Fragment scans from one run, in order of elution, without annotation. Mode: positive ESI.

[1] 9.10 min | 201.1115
183.1109 (999), 129.0984 (934), 111.1327 (283), 169.0688 (89), 147.1143 (79), 155.1198 (62), 173.1639 (41), 171.1047 (39), 157.0277 (37)

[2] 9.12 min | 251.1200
223.0117 (999), 218.9821 (175), 233.0706 (129), 204.9928 (87), 190.9699 (58), 236.9227 (37), 207.1382 (37), 208.9686 (36)

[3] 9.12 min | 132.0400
88.9732 (999), 86.1116 (981), 87.9835 (109), 105.1094 (88), 104.1317 (66), 87.0428 (64), 100.0424 (49), 114.1074 (31)

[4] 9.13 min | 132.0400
88.9986 (999), 88.0185 (108), 105.0696 (72), 87.0529 (70), 104.1024 (64), 99.9835 (58)

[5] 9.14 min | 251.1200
222.9909 (999), 218.9583 (176), 233.0895 (133), 204.9740 (84), 209.0505 (43), 191.0195 (40), 207.0475 (39), 236.9984 (33)

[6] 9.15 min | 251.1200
222.9833 (999), 218.9786 (191), 233.0700 (148), 204.9532 (83), 191.0027 (60), 207.0991 (50)

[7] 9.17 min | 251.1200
222.9721 (999), 218.9493 (200), 233.0434 (129), 204.9867 (93), 190.9735 (67), 206.9998 (59), 208.7903 (49)

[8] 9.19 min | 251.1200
223.0297 (999), 219.0103 (233), 233.1089 (129), 204.9775 (89), 207.0127 (59), 191.0931 (54), 209.0373 (44), 236.8810 (32)

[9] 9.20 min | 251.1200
223.0238 (999), 219.0084 (216), 233.1317 (133), 204.9870 (98), 207.0838 (63), 191.1028 (53), 209.0806 (39), 237.0942 (32)

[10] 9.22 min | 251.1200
223.0508 (999), 219.0125 (158), 233.1266 (130), 205.0521 (110), 191.0386 (63), 207.0279 (58), 209.0432 (38)

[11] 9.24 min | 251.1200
223.0248 (999), 219.0472 (203), 204.9988 (120), 233.1018 (119), 207.0692 (65), 190.9950 (43), 209.0992 (37)

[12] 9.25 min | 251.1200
222.9698 (999), 218.9595 (184), 233.0881 (127), 204.9635 (111), 191.0162 (46), 208.9991 (41), 207.0055 (40), 236.9767 (33)

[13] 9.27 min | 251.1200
223.0204 (999), 218.9972 (184), 233.0996 (108), 205.0272 (108), 190.9629 (45), 207.1007 (44), 209.0946 (39)

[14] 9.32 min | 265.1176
247.2114 (999), 147.0982 (132), 219.1118 (115), 136.1524 (74), 237.0168 (47), 220.1265 (35), 223.0368 (34)

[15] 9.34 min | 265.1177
247.1952 (999), 147.1482 (137), 219.1161 (121), 136.1404 (64), 223.0795 (48), 237.0833 (47)

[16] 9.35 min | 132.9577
88.9444 (999), 101.0083 (543), 105.1271 (141), 87.0470 (115), 88.0240 (61), 115.1407 (45), 90.0566 (35)

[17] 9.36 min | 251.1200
223.0055 (999), 218.9700 (184), 233.1348 (103), 205.0066 (71), 207.0687 (58), 191.0120 (56), 209.0628 (37)

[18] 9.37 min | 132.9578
88.9800 (999), 101.0261 (637), 105.1209 (142), 87.0518 (119), 88.0910 (70), 115.0942 (53), 97.0814 (34)

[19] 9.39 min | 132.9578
89.0040 (999), 101.0624 (591), 105.0959 (129), 87.0627 (107), 88.0569 (60), 90.0865 (40), 115.1367 (33)

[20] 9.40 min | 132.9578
89.0052 (999), 101.0292 (605), 105.0445 (176), 86.0903 (94), 88.0960 (72), 90.0113 (56), 115.0868 (37)

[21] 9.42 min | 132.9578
88.9997 (999), 101.0220 (619), 105.0761 (191), 87.0466 (138), 86.1187 (115), 88.0307 (55), 115.1219 (48), 90.0316 (44)

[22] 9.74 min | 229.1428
211.0919 (999), 147.0780 (451), 129.1035 (352), 193.1476 (89), 197.0293 (78), 111.1004 (73), 83.1125 (51), 201.1521 (43), 141.1526 (39)

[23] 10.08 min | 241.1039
209.1339 (999), 223.2032 (983), 222.2031 (430), 213.1232 (330), 181.1389 (296), 194.1307 (266), 195.1425 (225), 180.1283 (220), 197.0887 (169), 185.1695 (136), 208.1484 (115), 205.2282 (113), 211.1317 (110), 226.1935 (101), 212.2173 (88), 179.1355 (76), 225.2286 (75), 169.1628 (70), 224.2367 (68), 227.2285 (64), 198.1874 (57), 193.1178 (55), 152.0659 (54), 199.2046 (49), 155.1899 (47), 210.1077 (43), 191.2039 (40), 153.1585 (40), 171.2195 (38), 214.1151 (37)

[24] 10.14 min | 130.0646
84.0698 (999), 74.0867 (320), 102.0856 (312), 87.0227 (255), 112.1484 (151), 113.1549 (120), 98.0930 (107), 86.0622 (94), 88.0531 (91), 99.0988 (65), 100.0573 (33), 97.0966 (31)

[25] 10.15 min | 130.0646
102.0910 (999), 112.0608 (829), 87.0178 (790), 113.1012 (686), 86.0211 (330), 85.0604 (270), 99.1274 (186), 101.0638 (144), 98.0795 (139), 72.0843 (48), 91.1278 (46), 99.9851 (30)

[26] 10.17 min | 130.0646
84.1182 (999), 102.1218 (348), 87.0326 (223), 113.0886 (169), 86.1071 (105), 103.1315 (94), 85.1175 (71), 99.0308 (44), 116.1169 (34)

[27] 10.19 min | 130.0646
84.0933 (999), 102.0963 (288), 87.0083 (246), 112.1413 (245), 88.1233 (138), 86.0637 (125), 85.0995 (94), 101.0390 (51)

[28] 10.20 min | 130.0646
84.0979 (999), 87.0072 (335), 102.1142 (291), 112.1142 (180), 85.1085 (120), 113.1019 (111), 86.0483 (73), 98.1144 (72)

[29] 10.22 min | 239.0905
179.0650 (999), 221.0754 (790), 193.0610 (564)

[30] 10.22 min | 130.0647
84.1192 (999), 87.0574 (312), 74.0848 (257), 102.1160 (250), 113.0871 (105), 103.0359 (100), 98.1265 (73), 86.1081 (59)

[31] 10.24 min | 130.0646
84.0561 (999), 74.0790 (382), 102.1264 (319), 87.0131 (308), 112.1527 (161), 88.1068 (150), 98.0481 (84), 99.0708 (69), 86.0523 (59), 101.1263 (50)

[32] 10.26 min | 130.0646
84.1078 (999), 102.0564 (292), 87.0071 (273), 74.0614 (205), 112.1376 (193), 86.0516 (141), 85.1022 (101), 98.1267 (68), 101.0751 (55), 99.0110 (43), 58.0808 (35)

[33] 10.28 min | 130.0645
84.0768 (999), 102.0899 (290), 87.0179 (216), 113.1313 (141), 88.0620 (90), 85.0495 (68), 103.1153 (63), 70.1042 (49), 99.1274 (47), 101.1340 (31)

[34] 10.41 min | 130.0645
84.0510 (999), 87.0801 (212), 112.0825 (161), 86.0503 (106), 113.0856 (100), 85.0395 (53), 96.9731 (43), 99.0852 (43), 101.1243 (33), 100.0825 (31)

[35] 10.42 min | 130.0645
87.1208 (999), 113.1287 (505), 86.0940 (449), 99.1074 (335), 101.0975 (255), 91.1133 (182), 97.1092 (145), 60.0051 (116), 100.1341 (101), 89.0499 (56), 58.0672 (49), 121.0072 (43), 111.0288 (42), 127.1356 (41)

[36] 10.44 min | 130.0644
84.0864 (999), 102.1194 (237), 87.0160 (215), 112.0981 (185), 74.0947 (151), 86.0858 (103), 113.1544 (102), 101.0888 (53), 85.0137 (47), 99.1313 (46), 103.0341 (35)

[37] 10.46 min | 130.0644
84.1034 (999), 102.0806 (457), 87.1042 (183), 74.1015 (146), 88.0680 (117), 98.1199 (96), 113.1252 (71), 99.0997 (48), 56.0317 (32)

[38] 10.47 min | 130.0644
84.0669 (999), 87.0798 (246), 74.0714 (162), 85.0999 (106), 99.0726 (105), 98.1023 (86), 86.1168 (86), 70.0490 (52), 101.1012 (47)

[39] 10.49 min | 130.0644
84.0943 (999), 87.0646 (352), 86.0929 (154), 112.0757 (152), 85.0898 (139), 98.0899 (83), 99.1378 (63), 58.0452 (43)

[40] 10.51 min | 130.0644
84.0755 (999), 102.1085 (254), 87.0504 (218), 112.1236 (152), 85.0810 (100), 99.1268 (60)

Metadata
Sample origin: Homo sapiens
Acquired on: LTQ Orbitrap Velos (Thermo Scientific)
Study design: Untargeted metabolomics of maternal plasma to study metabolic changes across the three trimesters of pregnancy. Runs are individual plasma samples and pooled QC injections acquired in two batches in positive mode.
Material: maternal plasma
Study: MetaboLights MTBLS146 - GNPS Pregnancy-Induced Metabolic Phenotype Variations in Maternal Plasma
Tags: Homo sapiens
